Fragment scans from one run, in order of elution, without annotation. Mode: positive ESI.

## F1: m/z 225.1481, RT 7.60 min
107.0853[89];
109.1009[31];
119.0854[25];
121.1009[62];
123.0801[24];
125.0958[26];
147.1165[32];
149.0958[78];
161.1322[27];
165.1272[29];
179.1425[30];
189.1270[49];
207.1374[100];
225.1472[41]

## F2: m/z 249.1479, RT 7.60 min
95.0489[100];
105.0697[19];
107.0851[21];
119.0853[27];
133.1011[19];
145.1011[21];
161.0959[20];
171.1166[18];
189.1270[33];
203.1059[17];
203.1429[37];
231.1371[47];
232.0749[21];
249.1472[100]

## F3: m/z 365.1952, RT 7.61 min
81.0700[36];
95.0853[32];
107.0854[43];
119.0852[40];
121.1009[30];
133.1009[39];
247.1309[37];
259.1685[33];
277.1790[35];
283.1682[42];
301.1788[62];
329.1740[71];
347.1847[94];
365.1936[100]

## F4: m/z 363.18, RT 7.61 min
93.0696[24];
95.0853[40];
105.0695[23];
107.0851[24];
119.0851[21];
121.1011[19];
145.1010[20];
157.1010[26];
281.1518[19];
299.1632[38];
317.1741[31];
327.1575[38];
345.1687[50];
363.1777[100]

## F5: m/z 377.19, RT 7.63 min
105.0698[19];
107.0852[19];
109.1011[19];
119.0854[20];
121.1013[19];
133.1006[21];
145.1012[19];
157.1010[18];
313.1786[31];
317.1738[17];
331.1889[20];
341.1741[31];
359.1844[44];
377.1931[100]

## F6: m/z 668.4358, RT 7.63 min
85.0648[5];
88.0393[27];
93.0700[5];
107.0852[10];
111.0801[9];
119.0851[6];
121.1009[11];
133.1012[6];
155.1059[6];
175.1476[6];
280.1908[6];
298.2006[10];
650.4257[19];
668.4370[100]

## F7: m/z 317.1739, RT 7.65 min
107.0852[5];
145.1008[6];
157.1011[7];
171.1164[6];
173.0958[5];
197.1319[7];
215.1433[7];
243.1376[6];
245.1162[16];
260.1395[9];
271.1682[8];
299.1628[13];
299.1989[6];
317.1732[100]

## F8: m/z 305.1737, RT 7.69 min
109.0647[16];
133.1008[17];
135.0800[17];
157.1008[17];
159.1165[19];
171.1165[17];
185.1318[16];
227.1422[18];
241.1587[18];
245.1530[31];
259.1685[29];
269.1529[25];
287.1633[49];
305.1734[100]

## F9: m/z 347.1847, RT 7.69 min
93.0697[13];
95.0854[12];
107.0854[21];
135.0803[15];
145.1011[13];
157.1008[16];
185.1322[12];
269.1526[13];
283.1685[24];
287.1635[12];
301.1791[22];
311.1630[19];
329.1736[45];
347.1834[100]

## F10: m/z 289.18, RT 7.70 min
119.0853[18];
133.1008[16];
145.1011[21];
157.1012[18];
159.1164[23];
171.1163[18];
173.0958[19];
187.1113[30];
213.1266[23];
229.1577[32];
243.1743[28];
253.1576[18];
271.1683[83];
289.1789[100]

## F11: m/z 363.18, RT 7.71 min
93.0699[26];
95.0853[20];
107.0852[22];
109.1012[23];
119.0853[25];
171.1165[23];
271.1688[28];
281.1529[23];
299.1632[35];
317.1739[27];
327.1578[32];
345.1685[61];
345.2062[25];
363.1776[100]

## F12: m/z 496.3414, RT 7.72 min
107.0853[3];
154.1228[3];
180.1378[6];
182.1537[50];
195.1615[12];
208.1693[7];
222.1851[12];
236.2010[6];
262.2158[5];
354.2778[7];
368.2953[6];
369.3020[9];
478.3323[8];
496.3417[100]

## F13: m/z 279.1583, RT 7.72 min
107.0854[25];
119.0853[23];
133.1008[23];
145.1010[25];
149.0229[32];
159.1168[23];
163.1111[23];
173.1321[32];
215.1430[27];
219.1375[37];
233.1533[49];
243.1377[28];
261.1480[100];
279.1578[100]

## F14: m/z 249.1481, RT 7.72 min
95.0490[55];
107.0855[19];
119.0855[27];
145.1010[19];
147.1165[18];
161.0958[17];
185.1322[19];
189.0905[20];
189.1272[38];
203.1062[18];
203.1427[35];
231.1014[19];
231.1372[50];
249.1475[100]

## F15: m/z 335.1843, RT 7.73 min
95.0853[31];
107.0853[27];
133.1009[27];
145.1011[32];
157.1007[33];
159.1165[27];
171.1164[25];
173.1324[26];
271.1693[39];
289.1812[31];
299.1638[39];
317.1748[69];
317.2126[32];
335.1845[100]

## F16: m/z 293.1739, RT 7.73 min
95.0854[29];
107.0853[31];
109.0646[24];
133.1009[27];
145.1006[23];
159.1165[25];
161.0958[28];
191.1061[27];
229.1585[25];
247.1692[32];
257.1537[23];
275.1279[24];
275.1638[53];
293.1736[100]

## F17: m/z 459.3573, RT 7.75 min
81.0698[3];
95.0853[3];
107.0852[3];
109.0646[3];
119.0853[8];
121.1010[3];
133.1010[3];
145.1009[3];
246.2211[12];
264.2318[18];
382.3093[6];
441.2269[3];
441.3474[15];
459.3574[100]

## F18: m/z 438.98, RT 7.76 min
93.0696[3];
96.9603[4];
98.9575[6];
109.0107[8];
113.0595[24];
144.9871[100];
146.9843[50];
148.9731[10];
180.9635[7];
182.9607[13];
186.9980[4];
311.2681[4];
327.0030[5];
380.1070[4]

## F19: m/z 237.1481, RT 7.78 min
107.0853[3];
119.0854[5];
131.0853[10];
133.1009[3];
145.1009[14];
173.1322[61];
191.1427[13];
219.1377[100];
237.1473[9]

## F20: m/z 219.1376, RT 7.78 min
105.0699[8];
119.0854[14];
131.0852[31];
133.1009[9];
145.1008[36];
159.0800[16];
159.1164[18];
173.0962[12];
173.1322[100];
177.1270[13];
191.1425[20];
201.0906[11];
201.1270[15];
219.1377[89]

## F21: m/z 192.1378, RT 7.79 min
94.0649[34];
100.0754[6];
119.0489[100];
192.1378[86]

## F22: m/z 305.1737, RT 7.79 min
109.0645[15];
119.0855[15];
121.1011[14];
151.0751[19];
157.1007[14];
159.1166[18];
199.1475[14];
227.1424[17];
241.1588[16];
245.1530[28];
259.1687[26];
269.1530[15];
287.1634[48];
305.1733[100]

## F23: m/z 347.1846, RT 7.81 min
95.0853[14];
105.0700[13];
107.0852[16];
119.0853[14];
145.1005[15];
159.1167[17];
171.1163[14];
193.0857[13];
283.1685[29];
287.1638[16];
301.1794[23];
311.1633[17];
329.1740[51];
347.1834[100]

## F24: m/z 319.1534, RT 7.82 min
83.0491[17];
107.0855[14];
111.0438[22];
121.0644[23];
157.1010[16];
171.1164[15];
193.0855[13];
223.1481[19];
273.1476[18];
273.1839[13];
283.1685[21];
301.1426[22];
301.1784[30];
319.1527[100]

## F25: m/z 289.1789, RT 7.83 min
109.0647[50];
109.1010[22];
119.0853[21];
145.1009[27];
151.0751[78];
159.1167[21];
171.1162[21];
187.1110[26];
229.1584[22];
231.1377[20];
243.1372[22];
271.1325[20];
271.1685[47];
289.1789[100]

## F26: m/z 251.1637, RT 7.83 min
83.0491[22];
95.0490[26];
107.0852[20];
119.0854[21];
135.0802[20];
145.1009[22];
147.1165[21];
173.1324[23];
191.1064[28];
205.1585[41];
215.1426[24];
233.1173[22];
233.1531[100];
251.1635[73]

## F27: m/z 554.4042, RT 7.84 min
93.0700[6];
95.0854[12];
107.0856[6];
156.1018[12];
238.1796[9];
294.2040[7];
312.2160[13];
444.3475[11];
462.3603[9];
480.3679[8];
500.3708[9];
518.3828[21];
536.3941[26];
554.4059[100]

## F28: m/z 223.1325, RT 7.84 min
97.0283[42];
107.0853[99];
109.1010[100];
121.1009[45];
125.0958[57];
135.1164[40];
159.1166[32];
163.1115[61];
165.0908[32];
177.1270[47];
181.1219[60];
205.1220[56];
205.1584[49];
223.1322[85]

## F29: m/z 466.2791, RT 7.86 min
84.0444[13];
102.0548[16];
119.0853[3];
124.0755[9];
125.0595[4];
142.0861[9];
222.1488[6];
234.1488[11];
448.2686[100];
466.2795[68]

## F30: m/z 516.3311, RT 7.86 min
93.0697[5];
95.0490[3];
107.0856[2];
109.0648[2];
119.0854[5];
123.0806[3];
135.0804[3];
149.0963[6];
266.1743[28];
416.2791[7];
438.3019[5];
480.3087[3];
498.3207[52];
516.3317[100]

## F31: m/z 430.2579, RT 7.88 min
83.0490[13];
85.0284[10];
91.0540[11];
93.0700[10];
105.0698[22];
107.0855[11];
119.0854[18];
133.0412[14];
162.1274[13];
164.1432[23];
192.1378[12];
210.1487[16];
221.1169[20];
430.2578[100]

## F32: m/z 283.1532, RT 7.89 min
83.0855[20];
85.0283[20];
107.0853[48];
113.0958[13];
125.0958[100];
139.0751[16];
141.0543[24];
145.1008[17];
149.0595[30];
155.1063[29];
181.1219[47];
187.1112[16];
205.1219[29];
223.1324[75]

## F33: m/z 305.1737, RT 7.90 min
109.0647[17];
119.0853[16];
121.1007[16];
157.1009[21];
159.1166[19];
187.1111[16];
227.1430[16];
241.1581[19];
245.1531[30];
247.1319[16];
259.1687[31];
269.1529[18];
287.1635[53];
305.1733[100]

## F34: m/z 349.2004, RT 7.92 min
107.0853[33];
119.0853[29];
121.1009[26];
133.1006[29];
151.0752[35];
157.1010[33];
159.1167[28];
171.1163[29];
187.1113[25];
285.1837[41];
313.1787[45];
331.1531[25];
331.1894[67];
349.1989[100]

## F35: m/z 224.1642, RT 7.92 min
150.0910[3];
152.1067[4];
163.0989[4];
164.1066[25];
178.1222[5];
206.1535[73];
224.1641[100]

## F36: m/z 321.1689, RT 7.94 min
107.0854[28];
119.0854[24];
133.1009[29];
145.1010[25];
159.1163[30];
257.1528[41];
261.1471[28];
275.1634[40];
285.1481[36];
285.1837[24];
302.7125[29];
303.1581[72];
303.1955[31];
321.1679[100]

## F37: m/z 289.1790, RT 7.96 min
109.0648[20];
119.0856[20];
145.1010[25];
159.1164[18];
183.1164[16];
185.1321[16];
213.1272[20];
229.1223[17];
229.1582[26];
243.1373[20];
243.1736[18];
271.1331[22];
271.1695[52];
289.1789[100]

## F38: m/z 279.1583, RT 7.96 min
107.0854[27];
119.0853[24];
133.1009[27];
145.1006[23];
149.0230[30];
159.1169[22];
173.1323[28];
215.1429[28];
219.1376[35];
233.1530[83];
237.2042[23];
243.1373[22];
261.1480[100];
279.1574[99]

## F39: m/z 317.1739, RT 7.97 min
107.0853[13];
119.0855[18];
145.1010[18];
157.1011[15];
161.0959[19];
171.1168[14];
173.0958[14];
253.1578[14];
257.1530[23];
271.1687[28];
281.1531[18];
299.1633[40];
299.2001[20];
317.1732[100]

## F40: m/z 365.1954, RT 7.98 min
93.0697[26];
95.0853[26];
107.0854[26];
119.0853[27];
145.1008[24];
147.1167[31];
159.1165[25];
273.1840[34];
283.1679[30];
301.1783[52];
319.1894[39];
329.1733[38];
347.1846[100];
365.1935[60]

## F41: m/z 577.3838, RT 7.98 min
112.1120[1];
170.1537[8];
177.0905[2];
437.3003[10];
461.3368[2];
501.3317[1];
519.3458[1];
533.3936[1];
541.3637[5];
559.3734[28];
577.3840[100]

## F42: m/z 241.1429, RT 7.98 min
107.0853[34];
119.0853[20];
121.1009[96];
123.0802[16];
125.0958[39];
135.1165[100];
145.1008[17];
159.1165[17];
163.1114[53];
177.1270[27];
181.1219[50];
205.1219[56];
223.1324[40];
241.1424[59]

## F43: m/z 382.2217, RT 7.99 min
125.0595[8];
139.0750[8];
147.1165[8];
195.1373[9];
217.1221[8];
255.1730[8];
273.1840[21];
283.1685[12];
291.1947[20];
301.1785[28];
319.1893[20];
329.1740[9];
347.1849[100];
365.1955[49]

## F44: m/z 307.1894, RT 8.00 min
95.0853[28];
99.0438[28];
107.0854[26];
109.0646[26];
119.0851[23];
121.1010[23];
145.1007[24];
159.1164[28];
189.1270[33];
231.1377[28];
271.1687[30];
289.1435[24];
289.1791[57];
307.1891[100]

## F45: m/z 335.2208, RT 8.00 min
95.0853[36];
119.0853[27];
159.1166[27];
171.1165[29];
173.1321[39];
205.1220[33];
217.1220[30];
219.1375[33];
243.1374[41];
299.1998[45];
305.2100[47];
317.1739[29];
317.2104[100];
335.2205[68]

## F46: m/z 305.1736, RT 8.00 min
107.0854[21];
109.0647[21];
119.0854[18];
133.1011[17];
145.1012[19];
157.1010[19];
159.1165[19];
227.1431[17];
245.1527[26];
247.1322[28];
259.1687[36];
269.1532[22];
287.1636[60];
305.1736[100]

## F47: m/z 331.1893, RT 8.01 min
107.0852[10];
109.0648[9];
119.0853[10];
125.0958[10];
133.1008[9];
159.1165[9];
203.1060[11];
267.1741[9];
271.1689[9];
285.1841[15];
295.1686[9];
313.1421[9];
313.1787[26];
331.1886[100]

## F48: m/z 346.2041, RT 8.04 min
93.0699[4];
107.0853[4];
110.0599[31];
111.0440[3];
128.0704[21];
135.1167[5];
158.0632[31];
159.0473[7];
176.0737[100];
194.0842[63];
280.1898[4];
298.2004[40];
328.1935[22];
346.2043[49]

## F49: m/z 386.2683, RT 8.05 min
93.0695[11];
119.0852[11];
131.0853[13];
145.1008[14];
157.1005[13];
171.1164[27];
173.1322[86];
182.1173[11];
213.1629[24];
222.1496[17];
240.1603[12];
337.1638[15];
345.1662[11];
386.2682[100]

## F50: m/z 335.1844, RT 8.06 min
81.0699[23];
107.0854[27];
119.0854[28];
121.1009[26];
133.1008[23];
147.1170[23];
171.1165[25];
257.1525[25];
271.1688[30];
289.1786[27];
299.1632[30];
317.1737[61];
317.2107[29];
335.1832[100]

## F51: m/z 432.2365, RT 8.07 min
81.0697[13];
95.0853[11];
107.0853[13];
109.0646[12];
133.1007[10];
135.0804[11];
140.0698[18];
171.1164[11];
200.1429[67];
230.1167[19];
379.1900[12];
397.2019[16];
414.2274[75];
432.2371[100]

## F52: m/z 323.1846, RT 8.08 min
95.0853[46];
105.0697[43];
107.0854[58];
109.1008[46];
119.0854[47];
121.1011[52];
149.0958[47];
159.1166[52];
245.1537[53];
259.1688[72];
277.1793[46];
287.1634[60];
305.1733[100];
323.1817[90]

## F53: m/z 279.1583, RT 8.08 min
95.0854[23];
97.0646[28];
107.0854[21];
113.0960[45];
119.0855[20];
133.1009[21];
149.0232[24];
155.1064[100];
173.1322[25];
177.0907[26];
219.1376[34];
233.1539[31];
261.1481[43];
279.1577[77]

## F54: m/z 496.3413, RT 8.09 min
127.0990[5];
154.1224[6];
180.1380[9];
182.1537[63];
195.1614[13];
208.1694[8];
222.1849[16];
236.2003[6];
262.2155[6];
354.2783[8];
368.2947[7];
369.3021[12];
478.3311[8];
496.3417[100]

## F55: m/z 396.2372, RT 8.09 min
83.0491[100];
95.0490[21];
95.0853[22];
107.0854[17];
115.0751[12];
121.1009[17];
123.0803[17];
139.1115[19];
140.1068[12];
163.1115[14];
165.0908[42];
179.1427[31];
360.2184[11];
396.2359[16]

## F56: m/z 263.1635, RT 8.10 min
119.0853[10];
133.1008[8];
143.0853[7];
147.0802[11];
159.1166[10];
161.0959[12];
189.0906[9];
203.1064[8];
203.1430[13];
207.1012[9];
217.1577[7];
245.1167[12];
245.1531[20];
263.1632[100]

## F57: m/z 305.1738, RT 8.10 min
107.0854[21];
109.0646[19];
145.1010[18];
157.1010[18];
159.1167[22];
161.0958[19];
171.1164[18];
185.1325[20];
245.1530[27];
259.1688[29];
269.1530[19];
287.1635[57];
287.2006[20];
305.1736[100]

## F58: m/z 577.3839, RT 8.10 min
109.0651[4];
198.1483[10];
529.3643[11];
541.3641[20];
559.3734[100];
577.3886[50]

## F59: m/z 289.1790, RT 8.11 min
119.0854[18];
135.0802[18];
145.1009[17];
171.1166[16];
173.0961[16];
187.1120[17];
189.0907[24];
213.1269[18];
229.1582[21];
231.1375[18];
243.1739[23];
271.1328[20];
271.1686[53];
289.1790[100]

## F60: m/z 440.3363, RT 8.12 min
81.0699[7];
95.0853[8];
102.0547[5];
107.0853[8];
109.1008[7];
119.0857[5];
121.1009[6];
133.1010[5];
137.0959[12];
330.2785[5];
348.2886[11];
366.2998[13];
422.3268[10];
440.3365[100]
